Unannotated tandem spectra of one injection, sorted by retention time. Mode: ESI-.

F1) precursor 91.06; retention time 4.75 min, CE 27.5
58.93 = 3 | 70.97 = 7 | 88.87 = 2 | 90.91 = 100

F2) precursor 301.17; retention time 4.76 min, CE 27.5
227.03 = 100 | 283.00 = 2

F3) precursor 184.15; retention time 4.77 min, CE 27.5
56.97 = 6 | 68.87 = 8 | 83.01 = 3 | 88.98 = 69 | 92.99 = 5 | 96.80 = 12 | 102.99 = 5 | 108.90 = 14 | 112.90 = 4 | 122.92 = 6 | 125.06 = 13 | 138.92 = 100 | 139.97 = 23 | 141.08 = 41 | 143.04 = 3 | 150.98 = 4 | 152.90 = 12 | 154.88 = 12 | 155.86 = 7 | 165.14 = 58 | 166.29 = 17 | 167.15 = 16

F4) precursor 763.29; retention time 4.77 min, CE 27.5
616.56 = 100 | 642.60 = 9 | 687.60 = 2 | 700.01 = 4 | 700.77 = 2 | 701.61 = 4 | 718.24 = 3 | 718.92 = 4 | 720.42 = 3 | 732.35 = 5 | 740.39 = 3 | 741.55 = 2 | 744.08 = 2 | 745.09 = 2

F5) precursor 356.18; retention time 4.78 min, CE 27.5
161.96 = 100 | 263.18 = 3 | 337.18 = 2

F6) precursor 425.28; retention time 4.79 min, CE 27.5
362.96 = 11 | 381.11 = 100 | 382.12 = 27 | 406.06 = 2

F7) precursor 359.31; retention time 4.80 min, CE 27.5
164.01 = 2 | 189.09 = 2 | 203.11 = 6 | 217.13 = 5 | 271.21 = 9 | 281.16 = 8 | 297.22 = 100 | 298.19 = 24 | 315.19 = 74 | 316.27 = 13 | 323.23 = 5 | 324.36 = 2 | 341.19 = 44 | 342.36 = 8

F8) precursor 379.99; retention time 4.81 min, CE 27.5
347.99 = 100

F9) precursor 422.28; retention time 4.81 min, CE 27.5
123.87 = 22 | 150.98 = 3 | 202.93 = 5 | 231.26 = 2 | 232.05 = 15 | 256.09 = 23 | 257.07 = 2 | 316.13 = 100 | 317.23 = 13 | 406.33 = 3

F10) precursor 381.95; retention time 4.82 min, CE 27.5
337.33 = 2 | 348.87 = 31 | 349.98 = 100

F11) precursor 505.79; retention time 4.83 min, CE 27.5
220.46 = 3 | 259.30 = 4 | 325.37 = 8 | 326.18 = 4 | 343.35 = 23 | 344.18 = 4 | 367.55 = 3 | 400.96 = 56 | 417.90 = 8 | 422.03 = 4 | 432.27 = 3 | 442.67 = 4 | 443.68 = 15 | 444.30 = 100 | 449.80 = 4 | 460.44 = 13 | 461.34 = 14 | 473.48 = 5 | 474.99 = 7 | 486.50 = 16 | 487.32 = 62 | 488.43 = 13

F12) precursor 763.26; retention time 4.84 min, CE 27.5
616.49 = 100 | 642.35 = 17 | 686.38 = 2 | 700.15 = 2 | 701.28 = 5 | 701.94 = 5 | 718.01 = 5 | 719.27 = 5 | 732.13 = 2 | 745.37 = 7 | 747.97 = 5 | 751.31 = 3

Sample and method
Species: Rattus norvegicus
Instrument: Thermo Q Exactive Orbitrap
Preparation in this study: Brain hemisphere flash frozen in liquid nitrogen; reversed phase ACE Excel 2 C18-PFP column (100 x 2.1 mm, 2 um); Thermo Q Exactive Orbitrap, positive and negative modes.
Sample: material: brain tissue; method: negative mode, reversed phase C18-PFP; chromatography: Reversed phase; ACE Excel 2 C18-PFP (100 x 2.1mm, 2um)
Dataset: Cocaine administration and withdrawal
